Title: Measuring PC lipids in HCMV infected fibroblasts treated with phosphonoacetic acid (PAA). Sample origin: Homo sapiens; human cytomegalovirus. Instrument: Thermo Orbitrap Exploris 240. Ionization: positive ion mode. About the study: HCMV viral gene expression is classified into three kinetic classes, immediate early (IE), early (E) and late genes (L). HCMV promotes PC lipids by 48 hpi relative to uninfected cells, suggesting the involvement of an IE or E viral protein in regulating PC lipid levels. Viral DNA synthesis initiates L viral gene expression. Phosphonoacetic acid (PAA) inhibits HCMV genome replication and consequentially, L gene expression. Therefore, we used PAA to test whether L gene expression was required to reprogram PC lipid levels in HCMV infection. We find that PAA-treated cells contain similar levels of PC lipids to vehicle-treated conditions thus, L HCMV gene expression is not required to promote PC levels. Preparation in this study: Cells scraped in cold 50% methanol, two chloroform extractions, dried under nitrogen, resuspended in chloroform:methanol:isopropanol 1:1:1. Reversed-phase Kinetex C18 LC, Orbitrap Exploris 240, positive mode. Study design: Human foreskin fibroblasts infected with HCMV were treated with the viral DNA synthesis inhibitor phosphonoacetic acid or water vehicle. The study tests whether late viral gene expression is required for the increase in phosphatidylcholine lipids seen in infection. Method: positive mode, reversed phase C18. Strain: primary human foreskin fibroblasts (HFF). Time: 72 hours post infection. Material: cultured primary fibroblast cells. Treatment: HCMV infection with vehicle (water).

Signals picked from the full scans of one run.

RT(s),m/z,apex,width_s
1276,544.4357,2.2e5,53
1276,453.3667,1.0e5,118
1276,318.2444,9.9e4,45
1276,476.3733,6.8e4,7
1277,300.0721,8.3e4,27
1277,709.8743,7.9e4,8
1277,248.0255,7.6e4,14
1277,224.2009,5.9e4,5
1277,355.0697,5.9e4,9
1278,352.8974,7.5e4,25
1278,574.4463,6.8e4,13
1279,738.5495,9.9e4,10
1279,210.1852,7.3e4,50
1279,217.1070,6.4e4,17
1279,215.2198,6.0e4,7
1280,379.0138,9.3e4,48
1280,447.3467,8.8e4,67
1280,547.4182,8.7e4,33
1280,207.1856,7.2e4,74
1281,444.4047,1.2e5,45
1281,465.8416,8.9e4,58
1282,531.8529,1.5e5,77
1282,545.4392,9.5e4,7
1282,237.1960,5.9e4,9
1283,872.6510,9.6e4,42
1283,862.6469,9.0e4,63
1283,815.5851,8.3e4,7
1283,804.6048,8.1e4,21
1284,719.4360,8.5e4,29
1284,238.1673,6.0e4,11
1285,532.3993,2.1e5,78
1285,206.1903,1.2e5,54
1285,438.3785,8.3e4,40
1285,561.4336,6.9e4,11
1285,700.2537,6.6e4,8
1285,491.3923,6.0e4,5
1285,221.1172,5.9e4,25
1286,562.4016,7.9e4,40
1287,410.7879,8.2e4,20
1287,262.0502,6.7e4,9
